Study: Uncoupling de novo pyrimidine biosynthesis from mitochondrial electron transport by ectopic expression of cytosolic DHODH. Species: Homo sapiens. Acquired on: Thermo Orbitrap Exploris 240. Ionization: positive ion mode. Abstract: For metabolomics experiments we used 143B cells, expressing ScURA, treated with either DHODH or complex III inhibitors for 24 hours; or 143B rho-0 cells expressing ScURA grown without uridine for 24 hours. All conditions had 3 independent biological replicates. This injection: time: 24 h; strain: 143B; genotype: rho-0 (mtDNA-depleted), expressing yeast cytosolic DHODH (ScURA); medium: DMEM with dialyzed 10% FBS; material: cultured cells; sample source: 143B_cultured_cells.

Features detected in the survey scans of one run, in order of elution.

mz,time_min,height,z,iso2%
240.144,12.25,1.3e5,-,-
616.828,12.25,1.1e5,-,-
255.019,12.30,6.4e4,-,-
264.899,12.31,1.7e5,-,-
563.925,12.39,8.1e4,-,-
209.033,12.42,8.8e4,-,-
157.080,12.45,2.0e5,-,-
387.961,12.45,1.0e5,-,-
212.099,12.47,1.7e5,-,-
110.071,12.49,2.2e5,-,-
253.023,12.49,1.4e5,-,-
128.954,12.49,1.2e5,-,-
111.055,12.49,1.1e5,-,-
108.056,12.49,1.1e5,-,-
212.089,12.61,8.3e4,-,-
255.945,12.66,1.8e5,-,-
416.874,12.67,9.9e4,-,-
240.144,12.73,1.1e5,-,-
74.096,12.75,1.1e5,-,-
102.128,12.84,1.1e5,-,-
552.845,12.89,1.1e5,-,-
222.029,12.89,9.6e4,-,-
390.891,12.89,7.0e4,-,-
394.892,12.89,6.4e4,-,-
286.213,12.91,6.6e4,-,-
212.089,12.94,8.8e4,-,-
240.144,12.97,1.2e5,-,-
388.182,12.97,6.5e4,-,-
574.827,13.00,8.1e4,-,-
212.099,13.02,1.6e5,-,-
409.853,13.02,1.4e5,-,-
257.153,13.02,1.1e5,-,-
353.939,13.06,1.4e5,-,-
408.855,13.06,1.2e5,-,-
212.089,13.06,1.1e5,-,-
176.966,13.06,6.8e4,-,-
257.978,13.08,1.9e5,-,-
550.869,13.09,1.4e5,-,-
880.828,13.09,7.2e4,-,-
431.909,13.11,9.2e4,-,-
240.144,13.16,1.2e5,-,-
566.845,13.17,1.2e5,-,-
340.268,13.20,9.9e4,-,-
273.955,13.20,8.1e4,-,-
284.197,13.22,6.1e5,-,-
259.967,13.23,1.5e5,-,-
392.915,13.23,1.1e5,-,-
390.882,13.23,8.9e4,-,-
158.961,13.27,1.5e5,-,-
414.863,13.27,1.0e5,-,-
585.817,13.27,9.5e4,-,-
374.905,13.28,1.0e5,-,-
239.967,13.28,9.6e4,-,-
240.144,13.30,1.2e5,-,-
100.077,13.33,7.5e4,-,-
314.944,13.34,9.2e4,-,-
397.993,13.36,1.2e5,-,-
584.819,13.42,1.3e5,-,-
214.927,13.42,7.8e4,-,-
275.913,13.47,1.1e5,-,-
434.847,13.47,7.0e4,-,-
315.942,13.50,1.9e5,-,-
430.837,13.50,1.1e5,-,-
290.944,13.50,9.8e4,-,-
411.918,13.50,7.1e4,-,-
528.900,13.52,1.1e6,-,-
704.864,13.53,3.3e5,-,-
255.232,13.53,8.2e4,-,-
588.827,13.53,7.5e4,-,-
274.915,13.53,6.7e4,-,-
550.881,13.55,1.1e6,-,-
273.918,13.55,1.2e5,-,-
398.876,13.56,1.1e5,-,-
240.143,13.59,1.0e5,-,-
396.887,13.61,1.4e5,-,-
552.858,13.61,1.3e5,-,-
376.894,13.61,8.9e4,-,-
354.940,13.64,1.4e5,-,-
280.994,13.66,2.0e5,-,-
393.920,13.69,1.0e5,-,-
726.847,13.70,3.5e5,-,-
572.851,13.70,9.6e4,-,-
606.802,13.70,8.5e4,-,-
212.101,13.70,7.7e4,-,-
212.089,13.81,8.6e4,-,-
176.967,13.81,6.4e4,-,-
412.864,13.83,8.2e4,-,-
104.071,13.84,1.0e6,-,-
193.998,13.87,1.0e6,-,-
212.099,13.87,1.2e5,-,-
178.975,13.87,1.0e5,-,-
431.835,13.89,6.9e4,-,-
607.799,13.92,6.3e4,-,-
212.090,13.94,7.1e4,-,-
235.966,13.95,2.3e5,-,-
285.200,13.95,1.1e5,-,-
574.840,13.95,1.0e5,-,-
212.102,13.95,7.3e4,-,-
339.264,13.97,4.5e5,-,-
213.095,13.97,9.2e4,-,-
302.976,14.00,8.4e4,-,-
394.317,14.00,6.4e4,-,-
412.873,14.02,7.3e4,-,-
572.863,14.03,7.1e5,-,-
87.092,14.05,7.8e4,-,-
277.927,14.08,8.1e4,-,-
748.829,14.11,2.6e5,-,-
257.948,14.12,8.1e4,-,-
107.070,14.12,7.3e4,-,-
253.216,14.12,7.2e4,-,-
236.909,14.19,8.5e4,-,-
770.811,14.20,1.9e5,-,-
420.857,14.20,9.7e4,-,-
258.891,14.20,6.7e4,-,-
594.846,14.22,5.5e5,-,-
128.954,14.22,5.2e5,-,-
792.792,14.22,1.5e5,-,-
294.866,14.22,7.6e4,-,-
146.165,14.23,5.3e5,-,-
616.828,14.23,4.0e5,-,-
418.881,14.25,1.1e6,-,-
638.810,14.25,3.3e5,-,-
814.774,14.25,1.2e5,-,-
340.894,14.25,8.6e4,-,-
280.914,14.25,7.4e4,-,-
836.756,14.25,7.2e4,-,-
362.876,14.25,6.3e4,-,-
440.863,14.27,9.8e5,-,-
462.845,14.27,7.5e5,-,-
682.774,14.27,2.6e5,-,-
660.792,14.27,2.5e5,-,-
766.756,14.27,1.2e5,-,-
316.847,14.27,6.6e4,-,-
322.890,14.27,6.4e4,-,-
484.827,14.28,3.4e5,-,-
546.828,14.28,2.4e5,-,-
568.810,14.28,1.8e5,-,-
630.810,14.28,1.2e5,-,-
282.910,14.28,1.0e5,-,-
506.809,14.28,7.8e4,-,-
85.076,14.28,6.3e4,-,-
286.881,14.30,1.0e6,-,-
348.882,14.30,2.9e5,-,-
590.792,14.30,1.6e5,-,-
304.892,14.30,1.5e5,-,-
410.882,14.30,9.6e4,-,-
652.792,14.30,8.5e4,-,-
714.793,14.30,7.6e4,-,-
736.775,14.30,7.4e4,-,-
326.874,14.31,6.5e5,-,-
392.846,14.31,3.5e5,-,-
370.864,14.31,3.4e5,-,-
454.846,14.31,2.4e5,-,-
516.846,14.31,2.1e5,-,-
432.864,14.31,1.6e5,-,-
476.828,14.31,1.4e5,-,-
432.838,14.31,1.3e5,-,-
578.847,14.31,1.3e5,-,-
494.864,14.31,1.2e5,-,-
758.756,14.31,6.9e4,-,-
696.757,14.31,6.5e4,-,-
538.828,14.33,2.2e5,-,-
560.810,14.33,1.8e5,-,-
684.811,14.33,1.7e5,-,-
622.811,14.33,1.3e5,-,-
706.793,14.33,1.2e5,-,-
666.775,14.33,1.2e5,-,-
644.793,14.33,1.2e5,-,-
790.776,14.33,9.8e4,-,-
600.829,14.33,9.6e4,-,-
582.792,14.33,6.8e4,-,-
768.794,14.33,6.7e4,-,-
711.812,14.34,6.7e4,-,-
795.794,14.36,8.0e4,-,-
837.786,14.36,7.3e4,-,-
764.794,14.36,7.0e4,-,-
806.785,14.36,6.5e4,-,-
216.067,14.41,6.6e4,-,-
256.059,14.45,9.8e4,-,-
234.909,14.47,3.5e5,-,-
316.188,14.47,2.6e5,-,-
158.165,14.47,2.0e5,-,-
68.728,14.47,1.3e5,-,-
380.301,14.47,1.2e5,-,-
215.089,14.47,1.1e5,-,-
314.217,14.47,8.2e4,-,-
234.904,14.47,7.2e4,-,-
171.138,14.47,6.8e4,-,-
217.104,14.48,3.2e5,-,-
168.941,14.48,1.9e5,-,-
128.947,14.48,1.1e5,-,-
268.893,14.48,1.0e5,-,-
168.953,14.48,9.1e4,-,-
174.128,14.48,6.5e4,-,-
119.070,14.48,6.3e4,-,-
128.958,14.50,1.9e5,-,-
129.139,14.50,1.2e5,-,-
296.052,14.50,9.1e4,-,-
128.950,14.51,6.3e5,-,-
550.838,14.51,2.6e5,-,-
747.830,14.51,2.3e5,-,-
128.948,14.51,2.1e5,-,-
340.867,14.51,2.1e5,-,-
625.803,14.51,2.0e5,-,-
201.073,14.51,1.6e5,-,-
813.776,14.51,1.5e5,-,-
297.922,14.51,1.2e5,-,-
802.817,14.51,1.2e5,-,-
210.943,14.51,8.3e4,-,-
73.197,14.51,6.9e4,-,-
259.115,14.51,6.5e4,-,-
234.924,14.53,5.1e5,-,-
274.918,14.53,4.3e5,-,-
844.776,14.53,3.5e5,-,-
168.950,14.53,2.7e5,-,-
261.131,14.53,2.6e5,-,-
862.813,14.53,2.6e5,-,-
234.928,14.53,2.4e5,-,-
678.771,14.53,1.9e5,-,-
731.753,14.53,1.9e5,-,-
340.893,14.53,1.9e5,-,-
435.856,14.53,1.7e5,-,-
812.305,14.53,1.7e5,-,-
289.126,14.53,1.3e5,-,-
750.305,14.53,1.3e5,-,-
870.703,14.53,1.1e5,-,-
572.820,14.53,1.1e5,-,-
873.804,14.53,1.1e5,-,-
226.905,14.53,1.0e5,-,-
128.943,14.53,9.7e4,-,-
837.718,14.53,9.0e4,-,-
548.851,14.53,8.4e4,-,-
519.826,14.53,7.9e4,-,-
382.905,14.53,7.6e4,-,-
700.767,14.53,6.4e4,-,-
234.910,14.55,5.7e5,-,-
853.795,14.55,5.2e5,1,-
707.812,14.55,4.4e5,1,-
274.900,14.55,4.3e5,-,-
358.919,14.55,4.2e5,-,-
106.972,14.55,2.8e5,-,-
687.803,14.55,2.8e5,-,-
711.758,14.55,2.3e5,-,-
802.785,14.55,2.2e5,-,-
274.923,14.55,2.0e5,-,-
519.838,14.55,1.9e5,-,-
528.856,14.55,1.8e5,-,-
728.323,14.55,1.8e5,2,-
697.322,14.55,1.5e5,2,-
655.331,14.55,1.5e5,-,-
784.736,14.55,1.5e5,-,-
866.757,14.55,1.4e5,-,-
594.834,14.55,1.4e5,-,-
532.833,14.55,1.4e5,-,-
885.297,14.55,1.4e5,2,-
240.144,14.55,1.4e5,-,-
717.332,14.55,1.3e5,-,-
854.295,14.55,1.2e5,2,-
675.341,14.55,1.2e5,2,-
815.749,14.55,1.1e5,-,-
75.201,14.55,1.1e5,-,-
202.924,14.55,9.2e4,-,-
274.893,14.55,9.2e4,-,-
252.025,14.55,8.8e4,-,-
85.220,14.55,8.5e4,-,-
602.349,14.55,7.6e4,-,-
822.794,14.56,1.1e6,-,-
64.016,14.56,6.8e5,-,-
643.839,14.56,5.5e5,1,-
634.820,14.56,4.6e5,-,-
718.803,14.56,4.3e5,-,-
749.803,14.56,4.3e5,-,-
245.100,14.56,2.3e5,-,-
497.856,14.56,2.2e5,-,-
824.768,14.56,2.1e5,-,-
186.957,14.56,2.0e5,-,-
590.857,14.56,1.9e5,-,-
466.856,14.56,1.7e5,-,-
171.063,14.56,1.4e5,-,-
102.974,14.56,1.4e5,-,-
823.296,14.56,1.4e5,-,-
708.314,14.56,1.3e5,2,-
789.821,14.56,1.2e5,-,-
793.767,14.56,1.2e5,-,-
202.922,14.56,1.2e5,-,-
677.314,14.56,1.2e5,-,-
85.221,14.56,1.1e5,-,-
835.758,14.56,1.1e5,-,-
834.287,14.56,1.0e5,-,-
142.967,14.56,1.0e5,-,-
831.813,14.56,9.8e4,-,-
79.648,14.56,9.3e4,-,-
654.849,14.56,8.6e4,-,-
516.820,14.56,8.3e4,-,-
610.866,14.58,1.1e6,1,-
354.895,14.58,1.1e6,-,-
694.848,14.58,1.1e6,1,-
884.795,14.58,9.8e5,1,-
685.830,14.58,8.0e5,1,-
727.821,14.58,7.9e5,1,-
696.821,14.58,7.9e5,-,-
720.776,14.58,7.6e5,1,-
780.803,14.58,6.8e5,-,-
342.886,14.58,6.7e5,-,-
811.803,14.58,6.4e5,1,-
782.776,14.58,6.3e5,1,-
769.812,14.58,6.3e5,1,-
612.839,14.58,6.2e5,-,-
778.830,14.58,6.2e5,-,-
623.829,14.58,5.9e5,-,-
674.839,14.58,5.7e5,1,-
758.821,14.58,5.3e5,1,-
842.804,14.58,4.7e5,-,-
601.848,14.58,4.7e5,-,-
212.936,14.58,4.4e5,-,-
864.786,14.58,4.2e5,-,-
173.078,14.58,3.4e5,-,-
539.847,14.58,3.2e5,-,-
729.794,14.58,2.8e5,-,-
771.785,14.58,2.8e5,-,-
667.793,14.58,2.5e5,-,-
226.926,14.58,2.4e5,-,-
61.424,14.58,2.3e5,-,-
63.428,14.58,2.1e5,-,-
442.901,14.58,1.9e5,-,-
317.916,14.58,1.9e5,-,-
583.811,14.58,1.9e5,-,-
801.314,14.58,1.9e5,2,-
739.313,14.58,1.8e5,-,-
292.921,14.58,1.8e5,-,-
60.985,14.58,1.7e5,-,-
705.839,14.58,1.6e5,-,-
72.759,14.58,1.6e5,-,-
686.331,14.58,1.4e5,2,-
781.305,14.58,1.3e5,-,-
886.768,14.58,1.2e5,-,-
442.875,14.58,1.2e5,-,-
762.766,14.58,1.1e5,-,-
593.331,14.58,1.1e5,-,-
621.857,14.58,1.1e5,-,-
68.312,14.58,1.0e5,-,-
719.304,14.58,9.6e4,-,-
357.909,14.58,9.4e4,-,-
88.979,14.58,7.7e4,-,-
95.219,14.58,7.6e4,-,-
111.712,14.58,6.3e4,-,-
353.309,14.58,6.3e4,-,-
760.794,14.59,7.2e5,1,-
581.838,14.59,5.4e5,1,-
764.739,14.59,5.2e5,-,-
698.768,14.59,5.1e5,-,-
665.821,14.59,4.9e5,-,-
625.789,14.59,4.9e5,-,-
804.758,14.59,4.6e5,-,-
464.857,14.59,4.1e5,-,-
742.758,14.59,3.5e5,-,-
833.785,14.59,3.5e5,-,-
791.794,14.59,3.5e5,-,-
603.820,14.59,3.4e5,-,-
541.820,14.59,3.3e5,-,-
875.777,14.59,3.2e5,-,-
561.829,14.59,2.8e5,-,-
645.811,14.59,2.7e5,-,-
68.728,14.59,2.6e5,-,-
826.740,14.59,2.5e5,-,-
656.803,14.59,2.4e5,-,-
466.843,14.59,2.1e5,-,-
709.784,14.59,2.0e5,-,-
559.856,14.59,1.9e5,-,-
740.785,14.59,1.8e5,-,-
855.767,14.59,1.6e5,-,-
166.975,14.59,1.5e5,-,-
203.223,14.59,1.4e5,-,-
817.722,14.59,1.4e5,-,-
65.870,14.59,1.4e5,-,-
298.923,14.59,1.3e5,-,-
70.317,14.59,1.3e5,-,-
423.881,14.59,1.0e5,-,-
122.058,14.59,9.6e4,-,-
70.755,14.59,9.5e4,-,-
332.869,14.59,9.3e4,-,-
613.340,14.59,8.7e4,-,-
792.297,14.59,8.3e4,-,-
316.907,14.59,7.6e4,-,-
183.101,14.59,6.6e4,-,-
234.077,14.61,8.8e5,-,-
274.901,14.61,4.0e5,-,-
605.793,14.61,2.3e5,-,-
477.847,14.61,1.7e5,-,-
823.797,14.61,1.6e5,-,-
751.776,14.61,1.6e5,-,-
128.933,14.61,1.6e5,-,-
759.323,14.61,1.5e5,-,-
499.829,14.61,1.5e5,-,-
770.314,14.61,1.4e5,2,-
248.931,14.61,1.2e5,-,-
644.340,14.61,1.2e5,-,-
582.340,14.61,1.2e5,-,-
508.859,14.61,1.0e5,-,-
843.306,14.61,9.3e4,-,-
